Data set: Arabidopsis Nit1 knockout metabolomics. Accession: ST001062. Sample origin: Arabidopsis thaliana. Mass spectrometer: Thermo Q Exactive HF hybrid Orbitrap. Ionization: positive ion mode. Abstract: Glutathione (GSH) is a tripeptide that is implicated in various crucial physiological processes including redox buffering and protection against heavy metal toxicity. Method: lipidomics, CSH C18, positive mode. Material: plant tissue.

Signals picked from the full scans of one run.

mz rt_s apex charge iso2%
911.6541 511 5.6e5 1 34
197.0810 511 5.0e5 - -
214.0743 512 5.7e5 - -
240.2689 513 5.8e5 - -
666.5833 513 4.1e6 1 11
718.6875 514 2.2e6 1 13
836.7299 514 6.4e5 1 21
150.0269 514 3.1e6 - -
214.1021 515 1.4e6 - -
597.4888 515 7.6e5 1 -
599.5045 515 6.2e5 1 -
766.6511 516 2.5e6 1 -
522.5619 516 8.2e5 1 -
711.6495 516 6.7e5 - -
131.1626 516 2.1e6 - -
214.1056 516 6.1e5 - -
141.0006 517 4.5e6 1 -
710.6461 517 1.2e6 - -
626.5882 518 1.6e6 1 13
397.3836 518 1.2e6 1 -
715.6021 518 8.4e5 1 26
1015.8106 518 4.9e5 - -
413.2668 518 1.6e6 - -
445.3682 518 6.7e5 - -
851.6740 518 5.1e5 1 -
324.2174 519 1.5e6 - -
712.6614 520 9.1e5 1 -
675.5899 520 5.8e5 - -
602.5519 520 5.2e5 1 -
792.6124 521 7.7e5 1 -
1040.2832 521 6.1e5 1 81
670.6356 521 6.1e5 1 -
878.7255 521 6.9e5 1 32
1016.8465 522 1.9e6 1 33
439.3940 522 1.8e6 1 -
739.6017 522 1.5e6 1 24
421.3835 522 1.5e6 1 -
734.6457 522 1.1e6 1 16
295.2273 522 8.0e5 1 -
423.3996 522 5.7e5 - -
533.4368 522 5.0e5 - -
383.3679 522 5.0e5 - -
718.6839 522 1.6e6 1 16
750.6314 522 1.6e6 - -
772.6138 522 1.3e6 - -
191.1070 522 1.1e6 1 -
789.5951 522 1.1e6 1 28
151.0756 522 8.6e5 - -
749.6240 522 6.3e5 - -
192.1631 522 5.0e5 2 -
395.3678 523 7.0e5 1 -
150.0269 523 3.3e6 1 -
920.3120 524 1.1e6 - -
921.3138 524 1.1e6 1 54
633.5980 524 5.3e5 1 -
150.0269 525 3.0e6 - -
415.4304 525 7.4e5 1 -
636.6452 526 2.5e6 1 11
367.3364 526 1.3e6 1 -
639.5119 526 1.1e6 1 -
409.3834 526 1.1e6 1 -
675.5855 526 1.1e6 1 -
880.6284 526 7.9e5 1 27
680.5990 527 2.0e6 1 13
1039.7801 527 9.2e5 1 31
704.6353 527 9.1e5 1 -
279.1527 527 8.5e5 - -
634.5570 527 8.4e5 1 -
862.6182 527 8.3e5 1 28
1034.8246 527 7.5e5 1 -
722.7032 527 6.4e5 1 -
1013.7641 527 6.3e5 1 -
637.5564 527 5.8e5 1 -
1022.8027 527 5.6e5 1 -
131.1625 529 2.2e6 - -
782.6464 529 1.0e6 1 -
279.1414 529 5.2e5 - -
811.6956 529 5.0e5 1 -
131.1630 530 1.8e6 - -
1021.8007 530 7.5e5 - -
543.4930 530 5.9e5 - -
828.6997 530 5.7e5 1 -
1083.3095 530 2.2e6 - -
1081.3104 530 2.1e6 - -
860.7343 530 2.1e6 1 25
1055.4314 530 1.9e6 - -
1105.3101 530 1.6e6 1 -
616.5671 530 1.5e6 - -
1016.8470 530 1.2e6 1 -
1124.3776 530 1.2e6 - -
1057.4301 530 1.2e6 - -
395.3677 530 9.4e5 - -
722.6664 530 9.4e5 1 -
264.3283 530 9.2e5 - -
1039.2764 530 9.0e5 1 108
1127.3782 530 7.5e5 1 -
865.6897 531 2.9e6 1 13
264.0694 531 2.3e6 2 -
1063.2942 531 6.8e5 - -
1056.3504 531 2.7e6 1 -
